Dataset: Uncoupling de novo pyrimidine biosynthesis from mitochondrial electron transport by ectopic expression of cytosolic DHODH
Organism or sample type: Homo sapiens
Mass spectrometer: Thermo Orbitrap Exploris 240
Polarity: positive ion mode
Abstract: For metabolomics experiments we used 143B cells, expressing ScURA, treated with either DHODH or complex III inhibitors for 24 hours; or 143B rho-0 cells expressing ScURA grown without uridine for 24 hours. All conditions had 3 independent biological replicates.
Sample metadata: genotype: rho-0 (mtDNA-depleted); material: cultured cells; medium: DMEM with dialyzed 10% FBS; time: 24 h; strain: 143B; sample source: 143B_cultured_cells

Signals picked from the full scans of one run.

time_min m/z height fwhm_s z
4.72 133.032 1.6e6 7 -
4.75 104.071 2.7e6 4 -
4.82 194.085 1.5e6 9 -
4.89 104.071 3.3e6 8 -
4.91 205.097 3.6e6 5 -
5.00 171.113 1.9e6 11 -
5.04 104.071 3.5e6 9 -
5.07 205.097 9.9e6 9 1
5.07 188.071 9.7e6 9 1
5.08 100.076 3.0e6 22 -
5.10 104.071 3.7e6 9 -
5.19 100.076 2.6e6 7 -
5.25 118.086 2.4e6 8 -
5.36 118.086 6.2e6 5 -
5.38 126.137 3.5e6 6 -
5.39 72.081 2.4e6 6 -
5.44 118.086 1.8e7 5 1
5.44 80.131 1.9e6 4 -
5.46 126.137 1.1e7 5 1
5.46 72.081 4.6e6 5 -
5.47 171.113 2.3e6 12 -
5.52 118.086 3.3e7 6 1
5.52 126.136 1.9e7 4 -
5.52 116.071 1.6e6 5 -
5.54 72.081 8.8e6 7 1
5.54 194.085 2.5e6 12 -
5.55 80.131 7.3e6 8 -
5.57 100.076 2.7e6 21 -
5.58 171.113 2.5e6 7 -
5.60 118.086 3.9e7 8 1
5.60 126.136 3.4e7 8 1
5.60 116.071 5.4e6 5 1
5.60 104.071 4.3e6 18 1
5.60 194.085 2.9e6 9 1
5.60 127.140 1.9e6 13 1
5.61 72.081 9.4e6 10 -
5.63 80.131 7.1e6 10 1
5.64 116.071 1.2e7 5 1
5.64 190.107 1.2e6 18 -
5.66 126.136 3.2e7 6 1
5.68 70.065 1.2e6 5 -
5.69 126.136 2.3e7 6 -
5.71 116.071 2.8e7 6 1
5.78 70.065 5.2e6 3 -
5.81 70.065 6.8e6 5 -
5.86 70.065 9.6e6 4 1
5.89 116.071 2.1e8 7 1
5.91 116.071 2.0e8 6 1
5.91 70.065 1.2e7 4 1
5.94 70.065 9.4e6 4 -
5.94 100.076 2.7e6 9 -
5.97 194.085 2.5e6 17 -
6.00 327.159 2.8e6 11 1
6.02 90.091 2.4e6 10 1
6.05 116.071 9.8e7 5 1
6.06 190.107 1.3e6 22 1
6.08 100.076 2.6e6 12 -
6.09 104.071 3.0e6 14 -
6.14 136.076 1.2e6 4 -
6.16 239.139 1.6e6 31 1
6.20 165.055 6.5e6 7 -
6.20 194.084 2.0e6 9 -
6.22 177.043 1.2e6 9 -
6.25 182.081 3.8e7 13 1
6.25 165.055 7.1e6 7 1
6.26 100.076 2.5e6 6 -
6.26 136.076 1.8e6 10 1
6.28 122.081 2.1e6 4 -
6.30 177.043 1.8e6 5 -
6.31 212.095 4.4e7 21 1
6.31 122.081 2.1e6 10 1
6.33 171.113 3.5e6 52 -
6.33 162.112 1.3e6 12 1
6.34 100.076 2.7e6 7 -
6.40 179.040 2.4e6 13 -
6.47 194.084 1.4e6 4 -
6.51 177.043 3.1e6 13 -
6.55 100.076 2.5e6 25 -
6.61 177.043 5.1e6 9 -
6.61 179.040 4.9e6 16 -
6.61 194.085 2.9e6 11 -
6.61 116.071 2.3e6 4 -
6.61 104.071 1.3e6 10 -
6.67 102.128 1.6e6 9 -
6.69 247.058 2.7e6 7 1
6.73 177.043 4.4e6 5 -
6.73 283.050 2.2e6 27 -
6.75 179.040 4.2e6 5 -
6.76 552.060 1.2e6 22 -
6.78 340.047 4.9e6 28 -
6.78 336.053 3.0e6 27 -
6.79 713.067 1.4e7 27 1
6.79 711.070 1.2e7 28 1
6.79 717.061 6.3e6 27 1
6.79 338.050 6.2e6 28 -
6.79 709.073 6.0e6 27 -
6.79 285.047 3.3e6 27 -
6.79 287.044 2.3e6 28 -
6.79 342.044 2.1e6 26 -
6.79 446.054 1.7e6 23 1
